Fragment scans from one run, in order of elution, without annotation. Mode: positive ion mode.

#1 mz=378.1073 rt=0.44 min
strong (>30%): 136.048 186.080 204.091 228.091 230.070 248.081 272.080
medium (5-30%): 56.965 80.948 98.975 113.987 135.003 168.069 218.077 222.101 233.070 246.101 290.091
weak (<5%): 116.986 202.075

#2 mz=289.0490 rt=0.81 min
strong (>30%): 261.054 279.065
medium (5-30%): 56.965 84.960 192.033 215.049 217.065 235.075 243.043
weak (<5%): 83.049 90.977 132.081 174.022 206.049 233.060 262.058 289.049

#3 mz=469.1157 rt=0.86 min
strong (>30%): 283.036 469.117
medium (5-30%): 140.068 157.109 161.950 176.961 188.070 207.804 245.239 249.060 275.262 338.042

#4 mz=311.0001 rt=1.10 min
strong (>30%): 224.023 287.984 305.995
medium (5-30%): 56.965 178.018 180.033 196.028 198.044 206.012 208.028 242.034 288.988
weak (<5%): 216.055 225.025 226.039 269.973 288.927

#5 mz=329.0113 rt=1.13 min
strong (>30%): 224.023 287.984 305.994
medium (5-30%): 66.952 70.017 167.076 178.018 189.014 206.012 214.198 242.034 252.973 266.042 302.916
weak (<5%): 60.093

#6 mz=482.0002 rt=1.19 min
strong (>30%): 224.024 403.028
medium (5-30%): 95.124 194.914 198.043 206.012 242.034 261.911 287.985 321.055 339.066 385.018 435.860

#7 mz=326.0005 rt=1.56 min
strong (>30%): 223.028 241.038 247.119 302.985
medium (5-30%): 134.047 149.071 205.018 256.895 274.906 298.935 320.996
weak (<5%): 79.073 242.173 246.802 283.874

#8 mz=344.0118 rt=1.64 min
strong (>30%): 223.028 241.039 302.983 320.995
medium (5-30%): 95.911 105.033 205.017

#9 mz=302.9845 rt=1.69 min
strong (>30%): 223.028 241.038 302.984
medium (5-30%): 71.071 79.049 205.018 226.893

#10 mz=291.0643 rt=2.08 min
strong (>30%): 206.049 250.038 268.049
medium (5-30%): 79.083 84.960 109.888 140.068 162.946 192.911 220.801 224.060 232.029 248.900 253.117 266.911
weak (<5%): 51.926 77.030

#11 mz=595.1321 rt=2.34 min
strong (>30%): 317.047
medium (5-30%): 279.090 318.051 485.302
weak (<5%): 200.145 212.051 237.111 301.073 371.072 413.753

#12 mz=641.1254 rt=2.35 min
strong (>30%): 186.053 353.060 363.044 371.070
medium (5-30%): 335.049 381.054 595.126 613.136
weak (<5%): 62.927 68.888 208.039 279.090 362.085 609.545 618.441

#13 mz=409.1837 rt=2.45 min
strong (>30%): 409.184
medium (5-30%): 203.053 229.120
weak (<5%): 69.095 72.051 80.948 120.080 338.731

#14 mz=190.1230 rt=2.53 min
strong (>30%): 167.977 174.092 190.123
medium (5-30%): 105.963 116.966 139.982 144.045 148.076 175.095
weak (<5%): 84.960 88.952 121.966 130.065 161.084

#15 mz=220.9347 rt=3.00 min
strong (>30%): 90.977
medium (5-30%): 134.096 174.985
weak (<5%): 56.965 105.034 152.990 197.013 198.001

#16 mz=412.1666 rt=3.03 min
strong (>30%): 192.057 325.098
medium (5-30%): 191.049 309.102 326.099 338.129 353.152 412.166
weak (<5%): 240.137 352.146

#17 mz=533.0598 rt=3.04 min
strong (>30%): 347.044 365.055
medium (5-30%): 329.031 371.044 389.055 399.038
weak (<5%): 70.069 178.904 291.119 311.024 335.052 348.047 397.217 407.051 425.053 445.042

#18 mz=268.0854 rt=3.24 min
strong (>30%): 227.059 245.070 263.080
medium (5-30%): 189.044
weak (<5%): 57.070 69.070 93.070 99.887 105.034 123.081 147.043 149.097 165.091 165.901 171.033 193.086 201.042 209.118 246.074

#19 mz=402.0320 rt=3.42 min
strong (>30%): 379.016
medium (5-30%): 299.059 317.070 361.005 380.020 397.027
weak (<5%): 109.065 191.143 209.154 213.007 315.054 333.064 402.031

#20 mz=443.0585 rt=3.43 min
strong (>30%): 379.016
medium (5-30%): 299.059 317.071 361.005 380.018 397.028
weak (<5%): 86.096 104.107 184.074 300.060

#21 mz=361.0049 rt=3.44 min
strong (>30%): 265.083 299.059 317.069 361.007
medium (5-30%): 56.965 82.051 97.977 172.216 185.014 210.015 211.811 213.007 276.971 281.078 285.120 312.102 333.066

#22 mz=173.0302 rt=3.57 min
strong (>30%): 122.019 150.014
medium (5-30%): 99.003 130.967 132.004 148.977
weak (<5%): 72.081 86.097 95.086 107.950 125.961 130.040 149.940

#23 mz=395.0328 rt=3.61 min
strong (>30%): 367.038 385.049
medium (5-30%): 349.026 352.015 370.025 386.054
weak (<5%): 368.043 369.018 395.033

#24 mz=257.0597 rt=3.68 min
strong (>30%): 211.028 229.038
medium (5-30%): 56.965 140.068 193.017 234.044
weak (<5%): 84.960 119.049 212.031 232.928 252.054

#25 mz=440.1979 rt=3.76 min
strong (>30%): 192.057 353.130
medium (5-30%): 191.049 268.167 337.133 354.132 366.161 440.198
weak (<5%): 367.163 380.174 381.186

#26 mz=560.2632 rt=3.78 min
strong (>30%): 560.263
medium (5-30%): 126.022
weak (<5%): 107.919 337.255

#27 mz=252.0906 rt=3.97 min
strong (>30%): 203.095 229.075 247.085
medium (5-30%): 80.948 210.951 221.106
weak (<5%): 56.965 83.008 84.960 248.036 248.089

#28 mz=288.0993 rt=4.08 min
strong (>30%): 90.977
medium (5-30%): 159.081 220.935 237.908
weak (<5%): 84.960 158.997 160.084 243.099

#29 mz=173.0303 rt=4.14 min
strong (>30%): 122.019 150.014
medium (5-30%): 99.003 130.039 132.004 148.977
weak (<5%): 72.081 86.096 107.951 125.961 130.967 149.941

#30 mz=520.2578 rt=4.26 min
strong (>30%): 433.226 451.237 479.232 497.242
medium (5-30%): 148.005 397.207 415.216 469.246 498.244 520.264
weak (<5%): 344.095 434.230 452.240 515.252

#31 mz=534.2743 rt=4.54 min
strong (>30%): 447.241 465.253
medium (5-30%): 411.220 429.233 466.256
weak (<5%): 152.167 448.245 489.141 489.459

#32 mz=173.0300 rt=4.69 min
strong (>30%): 122.019 150.014
medium (5-30%): 99.003 130.039 132.003 148.977
weak (<5%): 72.081 86.097 125.961 130.967 149.941 173.030

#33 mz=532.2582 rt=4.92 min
strong (>30%): 463.237
medium (5-30%): 445.226 464.240
weak (<5%): 446.226 486.253

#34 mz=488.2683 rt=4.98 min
strong (>30%): 447.242 465.252
medium (5-30%): 411.221 429.230 448.246 466.259
weak (<5%): 80.948 366.868 393.207 453.258 483.262 488.267

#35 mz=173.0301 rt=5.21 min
strong (>30%): 122.019 150.014
medium (5-30%): 99.003 130.039 132.004 148.977 149.940
weak (<5%): 72.081 86.097 90.903 107.951 125.961 130.967 146.071 173.030

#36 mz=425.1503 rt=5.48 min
strong (>30%): 90.977 220.935 425.149
medium (5-30%): 288.922
weak (<5%): 86.066 158.121 186.241 218.978 343.196 388.313

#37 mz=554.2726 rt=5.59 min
strong (>30%): 140.068
medium (5-30%): 90.977 226.901 244.911
weak (<5%): 60.020 74.097 102.041 142.889 175.061 195.042 350.895 480.180 511.974

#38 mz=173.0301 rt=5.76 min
strong (>30%): 122.019 150.014
medium (5-30%): 86.096 99.003 130.039 132.003 148.977 149.940
weak (<5%): 72.081 90.903 97.007 107.950 130.966

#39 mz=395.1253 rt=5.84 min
strong (>30%): 395.126
medium (5-30%): 70.065 97.903 116.070 188.234 189.882 308.350

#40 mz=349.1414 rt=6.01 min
strong (>30%): 349.142
medium (5-30%): 82.945 95.086
weak (<5%): 52.982 91.082 121.160 274.291

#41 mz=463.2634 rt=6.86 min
strong (>30%): 104.992
medium (5-30%): 116.992 135.003 184.073 343.224
weak (<5%): 62.982

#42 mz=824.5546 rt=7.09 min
strong (>30%): 86.097 184.073
medium (5-30%): 146.982 162.956
weak (<5%): 71.086 73.893 185.076 584.565

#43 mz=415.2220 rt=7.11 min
strong (>30%): 415.222
medium (5-30%): 80.948 90.977 176.992
weak (<5%): 86.097 154.941 220.936 341.198 374.793

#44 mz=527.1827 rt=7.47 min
strong (>30%): 527.182
medium (5-30%): 59.905 77.986 89.060 110.113 123.979 133.086 184.073

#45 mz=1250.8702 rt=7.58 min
strong (>30%): 86.096 146.982
medium (5-30%): 184.073 621.486 804.552
weak (<5%): 57.070 71.086 95.086 105.070 119.086 454.836 559.452 819.297

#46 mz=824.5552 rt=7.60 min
strong (>30%): 86.097 162.956 184.073
medium (5-30%): 125.000 146.982 185.077
weak (<5%): 57.070 71.073 81.070 627.537 765.488

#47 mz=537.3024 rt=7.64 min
strong (>30%): 104.992
medium (5-30%): 116.992 135.003 371.256 469.313
weak (<5%): 62.982 90.977 308.837

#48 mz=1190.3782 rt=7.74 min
strong (>30%): 146.982 184.073
medium (5-30%): 86.097 125.000 185.077
weak (<5%): 81.070

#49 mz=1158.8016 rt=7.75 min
strong (>30%): 86.097 146.982
medium (5-30%): 184.074 625.517 808.586
weak (<5%): 55.055 57.070 67.054 69.070 71.074 71.086 81.070 83.086 85.102 95.085 95.975 154.847 154.861 278.190 342.660 603.526 687.855 928.338 942.830 1124.954

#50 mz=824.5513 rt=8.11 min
strong (>30%): 86.097 184.073
medium (5-30%): 125.000 146.982 162.956 185.077
weak (<5%): 60.081 186.078

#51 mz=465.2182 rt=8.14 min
strong (>30%): 325.211 397.233
medium (5-30%): 398.238
weak (<5%): 240.288 438.750

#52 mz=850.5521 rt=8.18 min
strong (>30%): 86.096 146.982 184.073
medium (5-30%): 125.000
weak (<5%): 77.974 95.003 130.929 185.077 222.258 429.655 723.496

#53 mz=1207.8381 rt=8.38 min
strong (>30%): 86.097 146.982
medium (5-30%): 184.073
weak (<5%): 67.055 71.086 81.070 83.086 208.956 225.938 248.247 275.975 426.719 502.267 598.484 794.762 917.318 1090.145

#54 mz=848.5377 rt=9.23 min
strong (>30%): 86.096 146.982 184.073
medium (5-30%): 597.487 780.551
weak (<5%): 67.055 83.086 95.086 179.909 189.181 575.504 721.476
